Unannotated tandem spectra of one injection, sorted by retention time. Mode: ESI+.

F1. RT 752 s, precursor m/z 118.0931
dominant [50-100%]: 87.0033,105.0380
intermediate [15-50%]: 78.9309,91.0005,104.9565,113.9930

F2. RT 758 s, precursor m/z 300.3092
dominant [50-100%]: 85.0991,109.1025,121.1142,125.1313,147.1026,149.9627,162.9635,188.9856,206.1038,207.9761,208.8844,211.0694,216.9140,218.9909,223.0317,228.9422,241.0715,242.8813,248.0112,251.9150,256.8813,259.8981,267.2042,277.8967,277.9171,279.8882,280.2648,282.2108

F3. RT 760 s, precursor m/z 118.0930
dominant [50-100%]: 82.1649,96.5305
intermediate [15-50%]: 86.5641,96.3381

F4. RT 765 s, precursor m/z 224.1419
dominant [50-100%]: 91.0545,121.0647,165.0555
intermediate [15-50%]: 93.0694,148.9617
minor [0-15%]: 79.0557,95.0465,97.9374,103.0543,105.0647,106.0446,116.9722,117.9394,119.0409,119.0492,120.0317,122.0358,132.9541,135.0433,139.0738,149.0353,155.9805,163.0378,166.0500,169.0500,174.9968,177.9577,208.1108

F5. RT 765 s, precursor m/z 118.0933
dominant [50-100%]: 83.9310,87.9066,94.9413,105.0380,106.0130
intermediate [15-50%]: 93.9387

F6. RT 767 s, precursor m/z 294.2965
dominant [50-100%]: 86.0748,115.9703,117.0666,133.9777,186.9540,209.9614,217.8778,220.0501,229.9532,235.1168,238.9158,247.8749,251.8980,264.2720,276.2659
intermediate [15-50%]: 81.0599,84.9607,107.0860,117.9610,129.0017,149.1315,186.9435,221.1233,226.9015,254.0333,256.8838,264.3046,278.9761

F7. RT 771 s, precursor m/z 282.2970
dominant [50-100%]: 256.8890
intermediate [15-50%]: 109.0993,121.0350,127.9416,131.9721,137.9675,149.0220,166.9606,190.0920,201.8689,205.0152,205.9940,208.8822,218.8845,222.2332,224.8781,226.9038,259.8945,260.0092,261.8836
minor [0-15%]: 74.9459,130.9687,152.0111,157.0692,166.1684,201.0432,215.9051,244.8823

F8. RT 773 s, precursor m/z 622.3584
dominant [50-100%]: 143.0811,149.1297,156.0453,178.1477,228.1309,246.0599,415.2289,493.2521,498.7221,614.3759
intermediate [15-50%]: 96.0964,118.0841,129.0504,144.0146,147.0451,149.1427,153.0907,163.1570,179.0540,219.2130,299.0178,327.0764,339.7664,339.8284,526.7727,533.8054,572.7857,580.2177

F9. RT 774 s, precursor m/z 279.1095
dominant [50-100%]: 149.0245,219.0577
intermediate [15-50%]: 88.9532,129.9774,133.0192,171.0354,173.0532,176.9937,201.0527,203.0013,219.0770,220.8843,236.0234,236.0362,242.0751
minor [0-15%]: 84.9621,96.0904,108.9551,136.9553,153.9556,165.9799,183.0395,189.0150,197.0177,210.9382,243.8790,253.8772,271.0862

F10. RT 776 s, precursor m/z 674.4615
dominant [50-100%]: 201.0935,202.0988,246.0904,594.4100,638.3979
intermediate [15-50%]: 143.0310,183.0839,184.0911,576.3917,576.4122,612.4058,630.4225,639.3987
minor [0-15%]: 118.0851,201.1268,247.0871,247.1014,375.3061,538.3798,577.4100,595.4203,612.3716,612.4319,613.4064,613.4310,620.3857,631.4249,632.4377

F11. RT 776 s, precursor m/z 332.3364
dominant [50-100%]: 296.2963,314.3040
intermediate [15-50%]: 81.0668,91.9625,101.9391,116.9689,153.9822,175.9052,194.9120,195.0693,198.9325,202.9949,219.8753,232.9459,246.8788,248.9028,264.8922,279.2816,284.8851,286.8832,288.0682,288.8794,288.9132,296.3215,313.0242,314.2964,315.2963,330.8246

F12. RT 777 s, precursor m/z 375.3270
dominant [50-100%]: 249.1632,281.9887
intermediate [15-50%]: 100.0729,108.9874,123.1154,129.0661,159.0805,163.0006,184.9562,194.9582,207.1172,209.8835,209.8935,220.9002,228.8843,235.1467,238.1687,251.1115,251.1777,252.1848,263.0468,267.9631,276.9278,280.9495,290.8759,295.2332,336.8971,355.1573

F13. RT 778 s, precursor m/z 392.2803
dominant [50-100%]: 149.0175,149.0285,375.3124
intermediate [15-50%]: 121.0283,144.0973,150.0273,155.1012,216.0176,219.1189,224.8804,225.8757,226.8828,227.0002,233.9002,235.8944,248.9078,251.1821,251.9078,274.8961,303.8253,311.9320,312.8938,316.9076,329.8288,342.2908,374.8205,376.3091,376.3246

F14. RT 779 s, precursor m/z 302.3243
dominant [50-100%]: 254.2846,284.2872,284.3004
intermediate [15-50%]: 92.9457,135.9735,151.9790,203.9360,220.8707,236.9041,251.9248,254.9452,257.8861,259.8940,266.2861,270.9182,276.9100,282.2931,284.2331,284.3192,285.3006,296.0314,300.3694
minor [0-15%]: 111.1168,123.0781,210.9249,224.0947,225.8973,270.0471

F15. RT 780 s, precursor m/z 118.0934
dominant [50-100%]: 92.0491,92.0623,95.9464,105.0365,112.9640,115.0070,115.9677
intermediate [15-50%]: 104.9110

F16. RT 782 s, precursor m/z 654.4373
dominant [50-100%]: 610.4044,611.4049
intermediate [15-50%]: 533.3171,592.3895,593.3908,612.4075
minor [0-15%]: 109.0737,118.0898,143.0251,201.0866,239.1345,250.9199,340.7175,467.3649,474.7180,551.3293,578.3845,578.4565,589.1422,592.4379,608.8259,610.3642,610.4479,610.4577,610.4641,610.5009,613.4413,613.9635

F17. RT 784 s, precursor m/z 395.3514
dominant [50-100%]: 103.0614,115.0884,233.9864,347.8923,351.8370,377.3172
intermediate [15-50%]: 84.0839,121.0603,123.1120,129.0713,133.9763,198.0633,200.8574,202.0364,216.9456,224.9067,224.9228,230.8711,251.9156,268.9137,309.8779,330.1790,336.8268,349.1276,351.1694,351.9088,352.8301,375.3038

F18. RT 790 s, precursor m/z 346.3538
dominant [50-100%]: 310.3104,328.3200
intermediate [15-50%]: 311.3137,329.3206
minor [0-15%]: 90.0567,91.0591,93.0677,100.0469,109.0999,123.1128,220.0093,237.2199,280.2955,292.3044,293.2738,293.2846,297.8992,298.3105,298.3224,300.9268,307.9353,310.3646,311.3305,313.0345,313.0508,328.3439,329.3552,330.3261

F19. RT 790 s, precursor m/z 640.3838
dominant [50-100%]: 337.2770
intermediate [15-50%]: 304.0788
minor [0-15%]: 96.0874,102.0659,105.0679,170.0806,179.1462,220.0433,241.0882,268.0609,279.8703,337.3135,338.2762,338.2957,339.2755,342.0926,371.7918,403.8984,454.7632,479.8416,493.1548,505.8270,512.7365,514.7209,576.0594,604.3055,604.3354,638.3656

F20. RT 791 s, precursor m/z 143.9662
dominant [50-100%]: 84.9592,116.9710,121.9659
intermediate [15-50%]: 97.0260,102.9695,118.9380,118.9724,119.9529,121.0233,133.9727,135.9699,138.9492,142.0612
minor [0-15%]: 116.9871,136.1449

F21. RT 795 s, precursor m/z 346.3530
dominant [50-100%]: 328.3236
intermediate [15-50%]: 136.0610,184.0746,220.9058,280.2988,310.3028,310.3171,329.3231
minor [0-15%]: 81.0682,115.9858,118.9808,149.1278,174.9867,198.9001,208.8977,219.8708,235.1355,238.8756,250.1953,274.9240,276.9074,278.8929,284.9485,311.2133,318.9602,327.0736,338.8584,340.9271

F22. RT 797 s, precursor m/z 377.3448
dominant [50-100%]: 137.0628,150.0695,157.1024,159.1153,208.8761,209.1323,213.1026,218.8710,234.1647,311.8185,328.8839,331.8742,351.8301,374.7079
intermediate [15-50%]: 184.9292,193.8845,199.1679,205.0503,207.8812,213.0869,222.0598,238.9206,241.8922,285.3026,294.8973,298.9014,351.8071,352.8416

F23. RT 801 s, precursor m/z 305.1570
dominant [50-100%]: 193.0122
intermediate [15-50%]: 165.0179,211.0241
minor [0-15%]: 81.0338,109.0285,113.0588,137.0209,193.0353,194.0120,194.0148

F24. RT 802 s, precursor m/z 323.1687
dominant [50-100%]: 193.0128,305.1378
intermediate [15-50%]: 165.0174,211.0231
minor [0-15%]: 81.0341,109.0278,137.0243,193.0417,193.0463,194.0158,306.1412

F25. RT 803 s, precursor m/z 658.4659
dominant [50-100%]: 202.1023,246.0894
intermediate [15-50%]: 184.0899,201.0934,305.1388
minor [0-15%]: 104.1066,118.0841,143.0293,159.1210,161.0346,163.0319,183.0842,211.0183,221.1392,243.0507,294.8721,323.1541,336.2802,344.0547,351.8374,351.8674,365.2093,377.3397,502.0023,584.0997,596.4211,614.4322,617.0881

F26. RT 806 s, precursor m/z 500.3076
dominant [50-100%]: 394.1184
intermediate [15-50%]: 133.0618,156.0387,164.0110,164.8980,211.9288,212.1316,215.9254,240.9598,289.2021,313.0930,314.2791,337.2821,371.0984,373.2514,393.9372,397.1161,399.9700,412.7856,443.1621,444.5123,462.7800,463.2931,483.8116
minor [0-15%]: 212.9998,258.0112,399.8812,411.8376

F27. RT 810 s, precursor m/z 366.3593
dominant [50-100%]: 307.2623
intermediate [15-50%]: 307.2871,308.2709
minor [0-15%]: 136.0824,212.9221,219.8748,308.2598,308.2945,308.3104,308.9937,309.2704,316.1831,336.9011,339.8539

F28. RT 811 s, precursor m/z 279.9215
dominant [50-100%]: 149.0211,219.0564
intermediate [15-50%]: 95.0033,149.0324,153.0691,174.0544,179.0797,201.0456
minor [0-15%]: 102.9478,102.9664,135.1216,162.0756,162.9694,170.9121,171.0342,178.9998,187.9642,188.9688,207.9033,209.1722,222.9893,227.9057,230.9595,236.9064,238.0010,254.8965,270.1075,273.8970

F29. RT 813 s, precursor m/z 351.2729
dominant [50-100%]: 87.0411,135.1135,135.1207,163.1328,179.1420,277.2144,285.8882
intermediate [15-50%]: 97.0637,103.0827,107.9606,127.1101,141.0758,148.0436,150.0339,180.1475,189.1266,218.8913,227.9866,228.9214,240.9717,241.1951,244.9517,253.9086,256.9770,271.9169,283.8787,286.8779,322.9973

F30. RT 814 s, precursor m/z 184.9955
dominant [50-100%]: 116.9727,148.9624
intermediate [15-50%]: 114.9579,116.9502,132.9663,150.9566
minor [0-15%]: 84.9651,102.9540,109.9420,114.9774,115.9644,117.0003,117.9847,118.9648,119.9847,125.9581,130.1606,130.9792,131.9534,132.9788,133.9745,135.0504,135.9878,136.9526,150.9807,161.9723,179.9763,182.0799
